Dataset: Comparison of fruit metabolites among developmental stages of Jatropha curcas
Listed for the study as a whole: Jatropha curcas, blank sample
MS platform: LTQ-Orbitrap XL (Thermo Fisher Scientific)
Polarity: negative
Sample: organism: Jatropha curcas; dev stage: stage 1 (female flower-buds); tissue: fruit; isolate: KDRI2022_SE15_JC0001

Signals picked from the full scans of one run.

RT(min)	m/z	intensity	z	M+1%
35.52	697.210	1.3e6	-	-
35.52	1146.687	5.6e5	-	-
35.55	309.206	4.0e5	1	20
35.55	381.191	3.5e5	1	23
35.64	325.183	5.5e5	1	21
35.64	463.209	2.4e5	1	23
35.64	343.212	1.8e5	1	20
35.67	325.201	4.0e5	1	21
35.70	729.347	2.0e5	1	31
35.81	1320.650	2.0e5	-	-
35.84	283.191	1.5e5	-	-
35.87	311.186	1.7e5	-	-
35.90	323.185	6.2e5	1	16
35.93	545.310	5.9e5	1	38
35.93	1037.638	4.3e5	1	69
35.93	499.305	1.7e5	1	47
35.96	421.258	1.1e6	1	23
35.96	343.248	7.0e5	1	21
35.99	223.133	2.7e5	-	-
35.99	419.243	2.4e5	1	23
36.05	222.956	4.7e5	-	-
36.17	971.620	7.7e5	1	59
36.19	351.217	4.7e5	1	22
36.19	552.352	3.5e5	1	27
36.19	923.599	3.0e5	1	54
36.22	525.334	1.0e6	1	28
36.22	1015.698	5.0e5	1	72
36.22	1328.830	4.2e5	1	75
36.22	1199.690	3.1e5	1	64
36.22	1042.716	1.6e5	1	60
36.22	603.349	1.6e5	-	-
36.25	799.571	5.4e5	1	58
36.25	291.196	3.0e5	-	-
36.25	339.217	2.3e5	1	29
36.25	535.377	2.2e5	-	-
36.25	951.602	1.8e5	1	51
36.25	1289.936	1.4e5	1	90
36.28	797.555	2.7e5	1	61
36.28	658.315	1.5e5	-	-
36.31	211.133	1.5e5	-	-
